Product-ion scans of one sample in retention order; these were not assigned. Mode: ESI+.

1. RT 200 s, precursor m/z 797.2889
m/z 83.048: 100% / 147.082: 30% / 191.069: 28% / 213.093: 27% / 241.083: 29% / 259.096: 23% / 323.063: 35% / 635.264: 47% / 637.233: 47% / 719.276: 46% / 720.272: 26% / 721.291: 53% / 749.286: 29% / 782.317: 42%.

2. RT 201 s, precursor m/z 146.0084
m/z 77.985: 23% / 86.002: 44% / 86.991: 36% / 87.906: 20% / 90.948: 35% / 93.070: 14% / 94.989: 25% / 95.009: 100% / 96.004: 29% / 104.019: 23% / 108.958: 19% / 116.005: 16% / 116.908: 21% / 134.918: 13%.

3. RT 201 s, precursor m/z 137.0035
m/z 74.012: 5% / 77.987: 26% / 78.991: 4% / 86.003: 28% / 86.993: 68% / 87.023: 4% / 91.987: 7% / 95.009: 100% / 95.999: 91% / 97.001: 8% / 102.951: 8% / 104.015: 36% / 107.983: 5% / 116.006: 13%.

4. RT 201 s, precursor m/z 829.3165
m/z 79.019: 18% / 83.049: 64% / 142.080: 17% / 157.104: 28% / 257.088: 19% / 259.092: 44% / 261.025: 19% / 307.135: 19% / 465.164: 20% / 473.083: 19% / 519.199: 18% / 565.206: 22% / 651.248: 18% / 751.290: 100%.

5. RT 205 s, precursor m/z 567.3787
m/z 79.021: 100% / 95.083: 15% / 133.105: 12% / 159.116: 11% / 175.150: 10% / 189.167: 15% / 201.164: 19% / 203.179: 15% / 213.162: 10% / 217.157: 10% / 235.173: 9% / 407.334: 18% / 453.342: 32% / 549.114: 12%.

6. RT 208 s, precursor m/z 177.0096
m/z 76.997: 5% / 86.003: 23% / 86.994: 22% / 95.009: 100% / 96.007: 32% / 97.005: 15% / 104.014: 51% / 105.013: 16% / 107.001: 5% / 116.006: 29% / 117.003: 19% / 118.000: 16% / 125.011: 10% / 147.003: 6%.

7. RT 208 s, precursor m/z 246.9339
m/z 90.904: 31% / 109.979: 10% / 126.924: 13% / 140.999: 24% / 143.012: 36% / 143.985: 30% / 153.895: 57% / 159.007: 84% / 168.917: 59% / 168.993: 38% / 171.906: 93% / 186.928: 100% / 187.002: 58% / 204.941: 21%.

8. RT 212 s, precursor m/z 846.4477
m/z 85.028: 5% / 107.067: 4% / 107.086: 7% / 119.086: 100% / 120.090: 8% / 129.056: 10% / 135.081: 54% / 147.067: 5% / 154.986: 5% / 157.103: 5% / 281.136: 8% / 415.213: 51% / 416.217: 16% / 432.244: 8%.

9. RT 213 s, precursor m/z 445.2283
m/z 119.088: 18% / 131.086: 20% / 133.064: 14% / 135.044: 100% / 136.047: 20% / 143.087: 14% / 145.102: 27% / 155.090: 14% / 157.102: 27% / 159.111: 12% / 173.098: 15% / 173.137: 11% / 197.130: 15% / 216.152: 15%.

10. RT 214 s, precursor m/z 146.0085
m/z 71.927: 13% / 71.958: 13% / 74.012: 12% / 86.006: 16% / 90.949: 37% / 95.010: 100% / 95.998: 55% / 97.004: 17% / 104.015: 14% / 108.954: 14% / 115.039: 18% / 116.007: 18% / 125.012: 15% / 134.921: 21%.

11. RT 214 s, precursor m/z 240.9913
m/z 84.957: 100% / 100.935: 9% / 102.968: 13% / 120.982: 17% / 134.976: 10% / 152.988: 8% / 162.974: 13% / 166.972: 4% / 180.986: 36% / 181.986: 9% / 195.095: 9% / 198.941: 6% / 198.996: 12% / 235.073: 5%.

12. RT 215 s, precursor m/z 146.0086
m/z 72.936: 22% / 86.002: 19% / 86.973: 17% / 86.992: 50% / 90.951: 25% / 91.055: 16% / 95.008: 100% / 95.113: 17% / 95.999: 54% / 104.016: 90% / 107.947: 15% / 122.994: 14% / 134.922: 15% / 136.932: 16%.

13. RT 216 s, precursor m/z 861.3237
m/z 83.048: 100% / 154.984: 11% / 369.154: 11% / 383.151: 11% / 400.157: 11% / 405.131: 13% / 493.147: 12% / 497.171: 10% / 525.177: 20% / 529.167: 12% / 611.221: 11% / 627.219: 10% / 653.231: 14% / 861.318: 32%.

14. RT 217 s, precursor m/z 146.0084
m/z 76.996: 14% / 86.994: 20% / 90.946: 19% / 95.010: 100% / 95.998: 24% / 96.998: 8% / 108.009: 8% / 116.007: 11% / 116.910: 25% / 117.071: 7% / 117.973: 9% / 125.004: 16% / 130.082: 12% / 133.910: 10%.

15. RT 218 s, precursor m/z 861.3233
m/z 83.048: 100% / 195.104: 45% / 307.094: 25% / 355.154: 25% / 373.110: 27% / 387.124: 35% / 405.138: 35% / 415.172: 52% / 447.139: 35% / 493.144: 29% / 507.175: 25% / 511.172: 35% / 525.174: 25% / 861.314: 57%.

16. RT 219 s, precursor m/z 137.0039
m/z 77.986: 20% / 78.014: 6% / 79.020: 5% / 86.005: 16% / 86.993: 47% / 90.004: 5% / 95.009: 65% / 95.999: 100% / 97.002: 10% / 104.015: 25% / 107.001: 5% / 116.006: 15% / 117.033: 7% / 125.012: 5%.

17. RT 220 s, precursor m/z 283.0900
m/z 79.020: 28% / 134.980: 98% / 137.060: 24% / 152.990: 100% / 158.030: 14% / 163.075: 35% / 171.001: 49% / 175.077: 15% / 177.094: 29% / 191.071: 27% / 201.088: 13% / 212.993: 39% / 231.004: 16% / 275.166: 91%.

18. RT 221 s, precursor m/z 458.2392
m/z 137.061: 10% / 163.076: 16% / 177.092: 16% / 275.165: 100% / 276.167: 15% / 293.176: 24% / 303.127: 13% / 305.143: 19% / 321.138: 44% / 323.151: 63% / 324.159: 12% / 341.165: 14% / 367.143: 24% / 458.234: 17%.

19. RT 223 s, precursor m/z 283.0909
m/z 80.027: 13% / 95.009: 31% / 121.065: 12% / 134.978: 100% / 137.064: 17% / 152.990: 91% / 163.075: 21% / 171.003: 40% / 177.091: 40% / 191.070: 21% / 192.079: 15% / 201.094: 13% / 212.993: 30% / 275.168: 89%.

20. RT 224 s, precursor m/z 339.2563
m/z 121.102: 4% / 135.040: 5% / 139.114: 5% / 151.956: 6% / 152.972: 7% / 161.021: 5% / 200.913: 12% / 215.962: 5% / 217.104: 4% / 217.989: 7% / 223.130: 4% / 224.109: 4% / 260.926: 6% / 339.254: 100%.

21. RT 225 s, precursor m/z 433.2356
m/z 95.084: 7% / 135.049: 9% / 159.034: 10% / 167.039: 10% / 217.112: 8% / 329.082: 7% / 355.218: 41% / 356.163: 8% / 356.219: 8% / 373.192: 11% / 373.229: 100% / 374.224: 15% / 391.242: 30% / 433.239: 10%.

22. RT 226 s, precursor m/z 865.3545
m/z 95.050: 55% / 323.129: 29% / 343.133: 32% / 357.149: 32% / 369.132: 28% / 403.158: 52% / 417.174: 39% / 435.181: 40% / 445.164: 50% / 463.178: 100% / 477.193: 40% / 495.198: 38% / 505.191: 28% / 523.200: 25%.

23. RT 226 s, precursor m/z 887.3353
m/z 95.050: 9% / 343.134: 3% / 357.147: 3% / 369.148: 2% / 385.148: 3% / 403.155: 6% / 435.182: 3% / 445.169: 3% / 463.178: 6% / 464.194: 3% / 693.253: 5% / 827.314: 14% / 828.317: 5% / 887.335: 100%.

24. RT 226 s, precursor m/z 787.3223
m/z 83.049: 100% / 95.013: 31% / 121.064: 37% / 199.077: 25% / 323.133: 24% / 355.155: 24% / 357.100: 37% / 383.150: 52% / 389.128: 30% / 415.176: 46% / 461.161: 24% / 483.208: 36% / 497.225: 26% / 787.311: 31%.

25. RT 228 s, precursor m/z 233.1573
m/z 105.069: 100% / 117.070: 51% / 119.086: 40% / 128.064: 58% / 129.070: 47% / 130.079: 41% / 131.084: 66% / 145.103: 90% / 159.117: 40% / 161.097: 52% / 163.110: 42% / 187.151: 55% / 190.099: 64% / 233.156: 61%.

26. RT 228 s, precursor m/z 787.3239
m/z 83.048: 100% / 121.065: 18% / 281.115: 18% / 295.136: 36% / 323.129: 38% / 355.158: 25% / 383.157: 25% / 415.179: 57% / 461.167: 20% / 465.190: 18% / 479.171: 21% / 511.193: 18% / 561.216: 19% / 593.247: 42%.

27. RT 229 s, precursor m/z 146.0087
m/z 70.957: 61% / 74.967: 54% / 76.999: 47% / 86.001: 100% / 89.969: 48% / 95.008: 64% / 96.004: 80% / 97.001: 47% / 104.013: 96% / 108.958: 52% / 117.977: 47% / 126.961: 48% / 134.919: 82% / 136.919: 62%.

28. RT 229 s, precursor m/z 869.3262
m/z 83.049: 20% / 95.049: 10% / 95.088: 4% / 99.080: 7% / 121.066: 9% / 141.093: 12% / 159.102: 6% / 205.086: 4% / 391.149: 4% / 787.325: 4% / 795.292: 9% / 809.301: 21% / 810.308: 7% / 869.322: 100%.

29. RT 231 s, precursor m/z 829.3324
m/z 83.048: 100% / 93.068: 29% / 111.046: 29% / 121.067: 52% / 131.087: 32% / 331.107: 32% / 351.148: 42% / 461.159: 30% / 479.169: 35% / 493.189: 31% / 593.242: 38% / 754.280: 44% / 768.305: 35% / 829.324: 64%.

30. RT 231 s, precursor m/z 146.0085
m/z 71.929: 13% / 72.935: 27% / 76.940: 12% / 86.005: 22% / 86.992: 31% / 90.948: 33% / 91.945: 13% / 95.009: 100% / 96.002: 22% / 108.955: 12% / 116.004: 13% / 116.983: 16% / 117.938: 14% / 135.926: 23%.

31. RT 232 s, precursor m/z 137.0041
m/z 76.998: 9% / 77.987: 21% / 86.003: 8% / 86.928: 8% / 86.992: 60% / 87.996: 13% / 91.079: 5% / 95.009: 100% / 96.001: 67% / 97.000: 30% / 102.952: 7% / 104.016: 83% / 116.009: 14% / 116.995: 9%.

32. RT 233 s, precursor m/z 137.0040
m/z 73.976: 4% / 76.994: 5% / 77.988: 27% / 79.998: 4% / 86.002: 22% / 86.991: 56% / 87.930: 3% / 87.999: 4% / 95.009: 100% / 95.999: 86% / 97.003: 8% / 104.014: 39% / 116.006: 10% / 125.011: 8%.

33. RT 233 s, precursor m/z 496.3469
m/z 86.095: 16% / 104.102: 14% / 105.073: 4% / 105.115: 5% / 125.001: 18% / 143.012: 9% / 184.075: 100% / 185.079: 6% / 258.115: 13% / 298.924: 4% / 313.280: 5% / 370.149: 4% / 478.324: 5% / 496.343: 57%.

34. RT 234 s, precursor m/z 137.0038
m/z 77.987: 30% / 78.012: 15% / 86.003: 35% / 86.964: 4% / 86.992: 49% / 87.050: 5% / 87.999: 19% / 95.009: 93% / 95.998: 100% / 97.004: 21% / 104.014: 42% / 105.003: 12% / 116.007: 25% / 125.013: 13%.

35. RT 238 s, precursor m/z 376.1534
m/z 79.020: 93% / 149.064: 20% / 167.034: 52% / 215.033: 17% / 261.153: 34% / 273.111: 18% / 279.161: 17% / 307.121: 27% / 309.139: 100% / 310.149: 25% / 327.129: 21% / 353.132: 72% / 371.141: 20% / 372.153: 20%.

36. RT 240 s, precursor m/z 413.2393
m/z 121.066: 36% / 161.060: 7% / 163.076: 8% / 175.074: 8% / 191.070: 11% / 203.071: 11% / 203.107: 7% / 205.087: 13% / 217.086: 9% / 301.181: 46% / 302.185: 8% / 395.224: 100% / 396.227: 19% / 413.236: 19%.

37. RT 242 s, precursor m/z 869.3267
m/z 83.048: 27% / 111.043: 19% / 135.081: 6% / 161.131: 7% / 273.075: 7% / 338.281: 6% / 357.102: 7% / 417.239: 7% / 593.280: 6% / 791.312: 8% / 809.302: 58% / 810.315: 23% / 811.300: 6% / 869.318: 100%.

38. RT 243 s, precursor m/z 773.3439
m/z 95.013: 100% / 221.133: 26% / 235.077: 24% / 249.126: 45% / 281.153: 67% / 291.139: 28% / 341.174: 65% / 385.168: 24% / 439.209: 24% / 481.183: 29% / 551.224: 27% / 579.218: 53% / 580.229: 34% / 773.344: 38%.

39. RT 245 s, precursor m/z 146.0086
m/z 86.004: 49% / 86.995: 84% / 88.914: 35% / 91.055: 40% / 92.058: 32% / 95.009: 100% / 95.051: 39% / 95.998: 96% / 104.015: 31% / 105.049: 55% / 107.991: 46% / 116.003: 63% / 118.950: 57% / 130.076: 62%.

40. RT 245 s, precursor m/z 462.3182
m/z 142.067: 29% / 145.102: 29% / 165.089: 25% / 173.095: 30% / 198.130: 67% / 210.129: 35% / 211.136: 46% / 215.143: 24% / 223.130: 25% / 264.175: 32% / 266.185: 33% / 270.126: 38% / 338.189: 100% / 406.252: 79%.

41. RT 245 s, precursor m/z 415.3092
m/z 119.085: 10% / 125.021: 3% / 134.134: 2% / 135.087: 2% / 165.093: 2% / 248.981: 2% / 277.182: 5% / 334.085: 2% / 337.209: 2% / 355.233: 2% / 356.994: 2% / 363.294: 2% / 377.739: 3% / 415.305: 100%.

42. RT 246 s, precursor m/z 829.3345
m/z 83.048: 100% / 121.065: 40% / 323.128: 18% / 355.148: 17% / 357.101: 16% / 383.150: 19% / 415.177: 16% / 433.161: 14% / 461.162: 15% / 479.173: 14% / 493.188: 45% / 497.221: 18% / 593.241: 37% / 769.314: 17%.

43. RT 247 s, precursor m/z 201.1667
m/z 91.054: 15% / 96.938: 15% / 105.069: 24% / 115.054: 24% / 117.072: 15% / 128.065: 14% / 129.070: 21% / 130.079: 26% / 131.092: 23% / 143.073: 12% / 143.919: 10% / 145.101: 100% / 159.121: 36% / 171.115: 10%.

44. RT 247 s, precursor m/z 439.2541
m/z 93.960: 7% / 105.071: 8% / 107.084: 10% / 119.089: 9% / 121.028: 14% / 130.077: 10% / 145.103: 100% / 146.105: 7% / 147.119: 7% / 159.120: 10% / 201.167: 11% / 219.162: 7% / 340.320: 10% / 392.349: 8%.

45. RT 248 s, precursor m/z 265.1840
m/z 83.044: 10% / 91.058: 13% / 95.013: 9% / 125.023: 45% / 125.060: 12% / 140.048: 44% / 141.056: 17% / 153.056: 45% / 167.073: 19% / 181.087: 12% / 195.102: 8% / 209.119: 24% / 223.136: 9% / 265.181: 100%.

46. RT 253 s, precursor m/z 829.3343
m/z 83.049: 100% / 121.066: 55% / 149.060: 17% / 289.113: 19% / 383.150: 24% / 389.125: 18% / 461.164: 21% / 479.169: 18% / 493.191: 54% / 494.186: 18% / 511.205: 18% / 593.240: 43% / 709.290: 20% / 769.302: 24%.

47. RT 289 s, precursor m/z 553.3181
m/z 147.118: 5% / 175.014: 7% / 225.046: 7% / 251.047: 84% / 252.052: 9% / 299.061: 7% / 307.110: 59% / 308.113: 11% / 363.173: 100% / 364.175: 17% / 419.235: 62% / 420.239: 17% / 475.297: 29% / 553.320: 8%.

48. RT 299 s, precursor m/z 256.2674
m/z 79.014: 5% / 84.935: 8% / 96.897: 5% / 115.963: 8% / 116.973: 10% / 133.976: 4% / 177.951: 5% / 178.945: 13% / 190.006: 4% / 219.004: 4% / 228.177: 5% / 233.903: 4% / 238.255: 5% / 256.265: 100%.

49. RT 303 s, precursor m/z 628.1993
m/z 73.045: 22% / 91.058: 27% / 167.055: 27% / 223.064: 54% / 225.044: 78% / 283.033: 16% / 285.009: 60% / 299.062: 87% / 300.061: 18% / 355.071: 100% / 356.073: 25% / 359.030: 20% / 371.103: 65% / 372.104: 15%.

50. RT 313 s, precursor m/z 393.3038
m/z 121.029: 1% / 125.098: 1% / 131.004: 1% / 149.025: 12% / 150.029: 5% / 151.028: 1% / 166.084: 1% / 168.039: 1% / 182.974: 1% / 234.156: 1% / 257.814: 1% / 281.175: 7% / 315.155: 1% / 393.299: 100%.

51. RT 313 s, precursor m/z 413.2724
m/z 119.088: 10% / 131.084: 4% / 141.020: 2% / 171.004: 5% / 189.000: 3% / 189.023: 3% / 190.018: 4% / 300.223: 2% / 301.145: 16% / 301.918: 3% / 302.150: 3% / 355.196: 2% / 395.303: 3% / 413.268: 100%.

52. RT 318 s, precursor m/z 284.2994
m/z 92.944: 25% / 116.972: 80% / 131.988: 34% / 154.973: 32% / 157.104: 20% / 158.154: 20% / 192.877: 28% / 210.893: 20% / 226.132: 23% / 228.890: 67% / 251.911: 39% / 252.915: 27% / 256.895: 22% / 266.015: 100%.

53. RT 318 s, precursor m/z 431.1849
m/z 90.978: 2% / 105.033: 2% / 134.075: 4% / 192.098: 2% / 243.074: 2% / 312.306: 2% / 329.152: 2% / 374.118: 3% / 401.129: 2% / 406.105: 3% / 415.146: 35% / 416.161: 9% / 417.147: 3% / 431.183: 100%.

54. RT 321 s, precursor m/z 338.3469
m/z 81.067: 30% / 83.085: 47% / 91.053: 19% / 97.100: 22% / 109.101: 35% / 121.102: 60% / 135.117: 24% / 153.126: 20% / 177.163: 19% / 212.199: 18% / 219.214: 22% / 303.307: 44% / 321.318: 67% / 338.343: 100%.

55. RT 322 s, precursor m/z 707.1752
m/z 91.056: 1% / 123.121: 1% / 190.913: 1% / 225.046: 3% / 226.065: 2% / 227.038: 1% / 286.998: 1% / 299.055: 1% / 300.070: 1% / 301.062: 2% / 364.015: 1% / 371.162: 1% / 433.082: 1% / 707.172: 100%.

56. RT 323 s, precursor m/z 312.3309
m/z 105.071: 4% / 116.086: 3% / 116.106: 6% / 121.066: 3% / 123.121: 5% / 135.117: 4% / 152.946: 4% / 226.161: 4% / 312.328: 100%.

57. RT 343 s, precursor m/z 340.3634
m/z 74.061: 88% / 83.087: 65% / 105.048: 99% / 117.978: 80% / 154.052: 61% / 155.955: 100% / 171.914: 94% / 173.911: 66% / 176.963: 92% / 186.182: 59% / 204.985: 65% / 212.900: 90% / 221.191: 59% / 252.967: 83%.

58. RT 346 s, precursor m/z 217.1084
m/z 125.049: 12% / 126.934: 4% / 135.930: 17% / 138.909: 12% / 153.941: 10% / 155.936: 9% / 156.928: 6% / 197.904: 7% / 217.106: 100%.

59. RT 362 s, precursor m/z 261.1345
m/z 79.024: 37% / 116.972: 47% / 128.062: 25% / 152.958: 24% / 154.988: 24% / 161.066: 28% / 170.993: 56% / 172.978: 23% / 174.961: 24% / 178.119: 27% / 189.005: 71% / 194.009: 30% / 210.886: 100% / 220.176: 30%.

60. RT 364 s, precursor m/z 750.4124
m/z 331.146: 4% / 333.065: 2% / 387.209: 2% / 489.174: 2% / 505.194: 2% / 521.230: 2% / 653.314: 3% / 693.356: 12% / 694.355: 6% / 695.353: 4% / 709.383: 100% / 710.387: 27% / 711.381: 34% / 712.380: 5%.

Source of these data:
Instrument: Maxis II HD Bruker q-TOF
Study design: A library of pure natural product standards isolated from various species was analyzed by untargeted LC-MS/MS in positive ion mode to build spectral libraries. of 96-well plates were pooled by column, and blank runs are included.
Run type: standard
Data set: NIH NPAC ACONN Natural Products 2179 Standards analyzed by untargeted LC-MS/MS in positive ion mode part 2
Tags: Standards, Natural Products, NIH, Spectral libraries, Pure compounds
